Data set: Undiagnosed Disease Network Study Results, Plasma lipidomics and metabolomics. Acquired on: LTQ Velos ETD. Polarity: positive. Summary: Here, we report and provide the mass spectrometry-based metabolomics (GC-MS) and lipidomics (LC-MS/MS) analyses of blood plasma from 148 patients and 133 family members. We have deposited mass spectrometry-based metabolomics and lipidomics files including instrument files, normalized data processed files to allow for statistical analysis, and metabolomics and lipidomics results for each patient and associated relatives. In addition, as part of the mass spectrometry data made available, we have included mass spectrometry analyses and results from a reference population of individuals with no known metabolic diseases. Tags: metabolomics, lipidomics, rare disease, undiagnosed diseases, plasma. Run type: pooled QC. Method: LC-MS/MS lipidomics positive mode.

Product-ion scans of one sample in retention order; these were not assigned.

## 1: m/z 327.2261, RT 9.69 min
strong (>30%): 133.0773 177.0800 221.1010 250.9796 267.1238 283.3154 309.2358
medium (5-30%): 87.0725 171.1573 175.0447 193.0468 199.0852 201.1814 213.2642 227.2570 235.1868 239.1535 245.0358 249.1962 253.2746 256.0318 268.1726 269.2159 270.0537 271.1798 281.2730 299.2328 304.0786

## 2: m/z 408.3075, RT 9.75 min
strong (>30%): 248.1621 249.1656 250.1785 266.1725 267.1761 334.2708 408.3069
medium (5-30%): 137.0184 268.1786 390.2971
weak (<5%): 90.8777 117.1054 127.9073 137.8465 142.0390 164.1060 204.8000 206.1502 233.9898 241.0352

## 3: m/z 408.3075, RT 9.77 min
strong (>30%): 221.1293 249.1193 250.1320 266.1388 362.2790
medium (5-30%): 220.1568 222.1548 248.1362 267.1156 334.2712 406.2620
weak (<5%): 136.9945 164.1878 192.1906 206.1623 250.9532 268.1944 294.2286 295.1498 389.3452 390.3888 391.3309

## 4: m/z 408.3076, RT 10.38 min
strong (>30%): 250.2685 296.1493 362.3165 390.3264 391.2148
medium (5-30%): 111.0592 146.0853 182.9912 183.9741 221.1469 260.2830 266.3091 277.2384 278.2108 295.2304 321.1242 322.9077 327.2573 337.2571 348.3257 349.2055 350.0571 364.0326 366.2454 373.2681 389.1609 399.9315 406.1874

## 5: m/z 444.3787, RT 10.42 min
strong (>30%): 173.0134 359.1255 360.0240 363.0288 384.9345 387.0237 426.2675 427.2490
medium (5-30%): 175.0147 203.0613 257.3056 290.2616 311.3094 312.0686 357.1706 362.0378 367.2909 371.3338 386.0966 388.1973 398.2885 401.7663 409.2811 410.4010 416.2894 429.0873 432.1581 433.4326

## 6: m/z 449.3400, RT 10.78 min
strong (>30%): 141.1004 291.2111 391.0577 431.3412
medium (5-30%): 99.0950 128.9368 142.1005 143.1091 179.1319 180.9519 290.3094 308.1340 309.2167 321.3582 363.9477 368.6588 380.8469 389.2341 393.1821 406.0123 408.6712 413.3329 414.8786 421.6695 429.3048 433.0568 438.5350 441.0095

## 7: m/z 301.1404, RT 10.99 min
strong (>30%): 173.2138 219.1015 227.2576 241.1438 245.0406 283.1815
medium (5-30%): 133.0856 151.8868 161.0867 163.0759 171.0396 186.1030 203.1508 217.2050 223.1354 242.9803 255.2153 259.0324 260.1709 267.1757 273.2291 285.0986

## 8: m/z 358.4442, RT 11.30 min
strong (>30%): 358.4449
weak (<5%): 92.0676

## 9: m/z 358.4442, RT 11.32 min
strong (>30%): 340.2917 341.3273 342.2954
medium (5-30%): 137.1086 175.0732 177.0511 200.1729 231.1839 255.2620 267.1829 274.2289 276.1121 280.2272 297.2411 315.3116 322.2892 326.2446
weak (<5%): 221.2097 245.1834 259.2802 279.2374 316.8675

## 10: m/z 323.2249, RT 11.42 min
strong (>30%): 238.1937 263.1861 265.2854 305.2196 306.0358
medium (5-30%): 116.8689 149.1796 169.1826 179.0881 182.9986 193.1827 197.0667 209.2217 211.1438 219.2603 230.9534 240.7697 244.9962 252.2826 261.2658 277.2895 282.0901 287.2130 306.7576
weak (<5%): 115.1317 125.1668 177.0040 288.1608

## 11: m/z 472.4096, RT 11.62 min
strong (>30%): 363.3874 413.3982 414.3062 415.3135 417.2762 454.3123 455.3363
medium (5-30%): 293.3593 315.2410 322.3987 323.2803 329.2712 333.2753 357.1552 360.2569 361.2373 362.0862 375.3352 387.1317 390.1985 397.2792 398.3822 399.4075 412.6717 428.5170 430.3971 461.2170 463.8716

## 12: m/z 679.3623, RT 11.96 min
strong (>30%): 621.3788 661.5898 662.5445
medium (5-30%): 311.0060 345.2197 354.2635 383.3887 537.7397 540.0925 543.7563 547.1006 574.3729 578.1405 594.0602 595.0821 596.9196 598.0845 611.3159 617.6940 619.5766 620.4806 622.3862 623.3021 635.0615 636.2306 639.3018 658.1791 663.5197

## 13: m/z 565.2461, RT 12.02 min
strong (>30%): 509.1906
medium (5-30%): 271.1719 279.1130 335.1711 453.1105
weak (<5%): 159.0421 215.1619 223.0157 241.1942 243.1787 377.1530

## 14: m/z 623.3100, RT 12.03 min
strong (>30%): 433.1541 434.1578 623.3164
medium (5-30%): 147.1170 244.9978 377.0918 378.0950 435.1602
weak (<5%): 148.1204 189.1640 190.1674 223.0520 239.0472 295.1096 296.1128 321.0289 322.0323 352.1757 510.1887 566.2511

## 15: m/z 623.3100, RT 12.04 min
strong (>30%): 433.2052 434.1991
medium (5-30%): 295.1443 321.0732 351.2366 352.2325 377.1242 378.1263 435.1892 454.1722 509.2652 510.2573 566.3193 567.3061
weak (<5%): 223.1736 239.0971 245.0305 279.2387 280.1642 296.1844 322.0375 453.2297 511.2556 565.3525

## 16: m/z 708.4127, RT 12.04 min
strong (>30%): 509.1832 621.3104
medium (5-30%): 131.9652 226.9119 271.2026 275.1122 279.1132 390.9005 453.1177 565.2415 587.8140 666.5537 693.9316
weak (<5%): 262.8487 303.1122

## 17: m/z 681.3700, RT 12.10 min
strong (>30%): 546.9458 621.3389 622.3354 623.3122 663.5678 673.0247
medium (5-30%): 251.7511 262.2208 377.8680 501.5978 518.4950 537.0914 538.6400 542.9675 556.5831 596.1998 598.1377 599.3207 613.1804 617.2481 618.2233 624.2400 638.7094 639.3771 651.0060 654.6251 658.7985 662.8266

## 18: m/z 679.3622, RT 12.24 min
strong (>30%): 661.5215 662.4590
medium (5-30%): 265.2617 369.1521 536.3760 585.1764 594.5191 597.3187 611.0291 619.2462 620.5031 621.4387 635.2949 660.6550
weak (<5%): 176.0366 219.0442 291.2346 323.3212 349.1289 373.1840 385.1006 433.0609 486.4541 537.2169 592.7486 628.6489 644.4695 651.1177

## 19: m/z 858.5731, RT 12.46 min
strong (>30%): 705.9312 720.5698 773.1880 777.1913 801.5507 840.3156 841.1725
medium (5-30%): 183.9922 212.0355 225.0230 273.0911 539.1754 740.5454 753.4609 756.5220 762.6871 771.5366 772.1815 774.0156 776.3130 798.5227 799.3861 800.5569 806.5229 815.2137 823.3761 832.0771 838.5840

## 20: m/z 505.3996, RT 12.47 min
strong (>30%): 128.9532 133.0858 296.1212 329.2449 371.1656
medium (5-30%): 104.9921 177.1118 263.9878 385.1804 395.2689 456.7306

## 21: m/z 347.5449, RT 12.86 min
strong (>30%): 291.0600
medium (5-30%): 263.0354 292.1276 329.2864
weak (<5%): 108.1144 135.1555 160.8879 183.1319 184.1722 210.1572 219.1665 235.0786 244.9244 249.2391 266.2538 287.1293 288.0521 303.7806 305.1805 306.3027 312.0886 319.3826 330.2276

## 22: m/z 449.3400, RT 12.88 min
strong (>30%): 141.1708 289.9164 363.9803 391.0691 413.3411 431.3163
medium (5-30%): 129.0335 142.1491 238.9479 291.2472 308.1945 309.3013 312.8068 341.2666 343.2330 363.2632 365.0559 367.0416 369.2604 389.1485 390.2195 403.4680 405.0745 407.1262 408.1231 422.8736 432.2323 433.0977

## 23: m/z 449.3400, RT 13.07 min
strong (>30%): 141.1463 142.1180 290.2187 291.1660 431.3613
medium (5-30%): 85.1131 128.9495 239.1555 254.2561 267.2137 307.1512 308.0948 309.3354 317.0134 363.7075 364.9584 366.9574 381.0620 386.1425 389.0811 390.0620 391.1458 404.8666 406.3962 413.2725 433.2633 438.5080 441.2792

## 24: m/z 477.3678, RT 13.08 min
strong (>30%): 128.9535
medium (5-30%): 95.8580 156.8882 164.9204 301.2121 343.1318 357.1485 383.3025 419.9229

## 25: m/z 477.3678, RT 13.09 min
strong (>30%): 128.9780 357.2109 417.1591 418.1597 419.1228 432.9897 459.2780 460.2027
medium (5-30%): 149.0009 164.9967 199.0583 217.2532 301.1837 302.1822 365.4176 381.3260 391.9325 393.0771 394.9859 395.9999 415.1729 436.9225 438.8996 441.2007 447.3751 457.0822 461.7371 469.1842

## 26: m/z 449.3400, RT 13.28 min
strong (>30%): 141.0822 290.1774 291.1879 413.3635 431.4117 432.8352
medium (5-30%): 107.0888 128.9498 139.0893 142.1418 168.0712 289.1305 301.9566 307.9519 309.1581 311.2614 364.0251 365.1817 367.0737 372.8101 375.4359 377.1245 387.0598 390.8102 392.2391 403.4238 407.2099 438.4004

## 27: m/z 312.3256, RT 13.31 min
strong (>30%): 294.2794 295.2648
medium (5-30%): 111.1084 129.0083 148.1608 185.0119 227.0246 228.1806 230.1058 237.1310 239.2976 252.3076 253.0824 254.1401 257.1044 296.1025
weak (<5%): 109.1290 125.1575 199.1977 226.0878 231.1472 233.1804 240.1801 249.1541 262.2218 268.0259 269.0247 284.3302

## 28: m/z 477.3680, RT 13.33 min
strong (>30%): 128.9330 301.2359 357.1022 392.2422 419.2111 459.0193 460.2226
medium (5-30%): 164.9835 329.2603 330.1860 343.2587 358.0605 371.1873 373.3367 377.8182 379.0934 383.3289 393.0168 395.0722 400.8744 417.3822 420.0848 421.0611 433.2753 434.9691 441.1053 451.0831 468.2857

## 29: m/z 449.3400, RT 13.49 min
strong (>30%): 141.1007 142.0933 389.2406 431.2780 449.3387
medium (5-30%): 285.0585 289.1869 290.1226 291.1655 293.1540 309.2672 319.3808 346.0207 357.1292 363.9704 365.0490 366.9651 367.8111 391.2348 393.2995 395.1746 405.0491 406.2293 409.6949 413.8882 421.3237 432.3490 433.0645

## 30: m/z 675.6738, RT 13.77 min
strong (>30%): 184.0732
medium (5-30%): 185.0770 186.0778 303.3040 321.3138 338.3419
weak (<5%): 95.0851 97.1009 114.0913 125.0002 126.1026 135.1167 316.1014 343.9515 394.3950 555.2995 672.7141

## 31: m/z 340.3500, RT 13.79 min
strong (>30%): 305.2974 322.3079 323.2989
medium (5-30%): 304.2980 340.3489
weak (<5%): 95.1011 97.1350 98.1289 112.0833 136.1136 149.1755 150.1867 154.1599 171.2140 185.1490 192.2318 199.1613 213.2377 214.2244 227.2812 228.1921 242.2733 255.3089 256.3237 269.3069 283.3261 284.2614 303.2772

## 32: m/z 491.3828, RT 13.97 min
strong (>30%): 433.1815 473.2727 482.8746 483.5294
medium (5-30%): 221.1438 239.2975 357.3316 371.1752 372.1671 403.4527 406.1237 409.2496 431.5055 434.1721 445.4116 447.3437 455.6949 474.3859 482.0279
weak (<5%): 133.1558 137.1672 179.0479 366.9713 379.0836 401.0954 435.2712 449.8343 456.3048

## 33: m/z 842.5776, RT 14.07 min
strong (>30%): 757.4234 759.6709 824.4720 842.5764
medium (5-30%): 486.3273 496.5236 562.4383 600.3298 624.2548 636.3622 657.8192 694.8891 697.3353 699.1870 707.4985 726.5373 740.4443 758.1453 760.5008 778.5135 782.7077 783.5923 785.3879 798.8179 806.7587 825.6346 830.7690 834.1812

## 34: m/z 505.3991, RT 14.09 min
strong (>30%): 496.9057
medium (5-30%): 329.2795 487.4195 488.3041 497.5555
weak (<5%): 137.1741 251.7198 273.8078 299.0553 304.0623 343.2145 344.2324 356.3437 362.0874 362.8825 419.9468 421.1728 429.9709 431.4334 437.1491 445.2158 446.2778 447.2365 461.1729 469.4441 479.0034 488.9461 499.9779

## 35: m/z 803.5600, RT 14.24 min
strong (>30%): 184.0731 219.1742 220.1778
medium (5-30%): 128.9529 221.1795
weak (<5%): 128.8953 192.2140 327.2365 551.6410 573.2335 647.6130

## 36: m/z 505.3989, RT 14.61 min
strong (>30%): 496.9176
medium (5-30%): 487.4776 497.5597
weak (<5%): 249.2201 251.7256 329.2686 353.2501 370.7351 376.7808 394.9489 420.7144 423.0590 423.9012 432.2683 445.1701 447.2793 461.3413 462.3133 463.2731 488.3562

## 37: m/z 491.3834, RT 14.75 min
strong (>30%): 482.8080 483.5003
medium (5-30%): 371.2561 406.0097 409.0061 431.3971 433.2734 447.0140 473.4196 474.2620
weak (<5%): 129.0433 151.1049 239.2126 267.3325 315.3406 333.2952 361.2666 372.3199 377.4398 379.3431 386.9954 407.1677 410.2834 430.5118 432.2743 435.3460 449.2177 463.3732

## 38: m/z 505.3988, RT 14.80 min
strong (>30%): 496.8406 497.4426
medium (5-30%): 329.1585 350.4135 445.3657 487.4680 488.4091
weak (<5%): 195.2310 277.1923 351.3499 371.1909 379.3277 384.6995 387.4147 418.6612 419.8810 420.7753 421.8502 423.2350 431.7058 446.2961 447.2145 460.9893 463.0114 469.2951 479.4370 486.4640

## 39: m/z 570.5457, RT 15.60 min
strong (>30%): 225.1418 272.2512 570.5486
medium (5-30%): 123.0574 134.9833 137.1451 149.0851 254.2607 271.2752 328.2941 496.5136 514.2228
weak (<5%): 121.0872 125.0552 151.1639 153.0600 158.1440 163.0771 165.1581 172.1504 207.2056 253.2423 283.3021 310.3164 458.0954 513.2275 552.6637 553.4478

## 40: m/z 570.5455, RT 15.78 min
strong (>30%): 225.1605 272.2880
medium (5-30%): 123.0994 135.0439 149.1087 254.2629 271.2935 328.3029 496.5334
weak (<5%): 121.0623 125.1023 137.0768 144.1535 151.0642 153.1497 163.1261 165.1839 172.1867 207.1527 223.1553 281.3005 283.2751 299.2742 310.3013 327.3286 495.6914 514.5364 553.3978

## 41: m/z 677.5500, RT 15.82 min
strong (>30%): 184.0732
medium (5-30%): 185.0769 186.0775
weak (<5%): 125.0000

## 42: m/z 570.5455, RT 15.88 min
strong (>30%): 225.1606 272.2433
medium (5-30%): 123.0530 135.0877 137.0688 149.0618 254.2387 271.3420 328.3588 496.4670
weak (<5%): 121.0356 125.1404 136.0365 151.1139 153.0584 158.1317 163.0839 165.1284 167.1460 172.1609 177.1853 207.2535 253.2155 283.3350 310.3101 327.3122 514.5898 553.4435

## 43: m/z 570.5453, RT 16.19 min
strong (>30%): 225.1545 272.2663
medium (5-30%): 135.0479 137.0610 149.1590 254.2314 328.3047 496.5834
weak (<5%): 121.1249 125.1176 151.1713 153.1168 163.1618 207.1665 207.8799 226.1713 253.2309 273.2398 327.3221 371.1935 458.9721 514.5868 552.6343 553.5151 562.0117

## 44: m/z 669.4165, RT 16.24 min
strong (>30%): 611.4231
medium (5-30%): 349.9072 524.6448 543.7385 544.6009 545.6132 597.0288 610.0743 617.9442 651.4388 660.9749
weak (<5%): 184.1147 380.3824 423.2704 427.1891 460.5129 471.5277 493.9304 501.4084 510.2740 532.4211 541.0909 569.3891 607.4412 612.1877 627.7823 634.8887 652.6672

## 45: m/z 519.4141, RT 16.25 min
strong (>30%): 262.2523 263.2563 501.4848
medium (5-30%): 133.0862 173.1006 211.9962 216.1448 250.2543 251.2559 254.1589 280.2634 281.2671 293.9737 370.2566
weak (<5%): 234.7797

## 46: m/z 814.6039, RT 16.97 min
strong (>30%): 146.9817 184.0732 631.4681
medium (5-30%): 609.4866 755.4613
weak (<5%): 175.8970 179.2226 185.0784 225.2236 501.2012 506.1745 513.2388 613.6912 632.1106 654.7957 669.8590 709.6038 805.3695 814.5948

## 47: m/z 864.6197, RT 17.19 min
strong (>30%): 667.5555 806.5619
medium (5-30%): 478.2992 524.3293 604.6412 623.6236 643.5422 668.6562 712.1599 722.3710 723.0111 779.6281 804.5792 805.5959 808.5322 846.7706
weak (<5%): 479.4180 526.5360 579.7253 603.7245 608.2194 641.3158 669.5606 679.4798 681.5997 802.5848 818.5837 828.7032

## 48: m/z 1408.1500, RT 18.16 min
strong (>30%): 703.6358 704.5400 886.6782 887.6292
medium (5-30%): 705.4975 888.5813
weak (<5%): 367.0790 685.5397 686.5771 717.5770 718.5818 807.6866

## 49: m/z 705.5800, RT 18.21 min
strong (>30%): 184.0734
medium (5-30%): 185.0771 186.0778
weak (<5%): 124.9999

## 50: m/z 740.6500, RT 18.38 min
strong (>30%): 184.0477
medium (5-30%): 185.0662 186.0527 710.8128 722.6897
weak (<5%): 502.4222 599.5499 721.8997

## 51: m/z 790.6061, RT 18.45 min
strong (>30%): 184.0702 732.6257
medium (5-30%): 526.4166 649.6276 662.7485 730.5650 731.6660
weak (<5%): 184.8728 476.4098 478.4213 479.3335 490.5488 504.4094 524.3439 605.7033 606.6462 610.6407 628.7521 637.7211 648.7397 661.8252 663.5356 729.6880 751.6473 760.2793 772.7821 773.6352
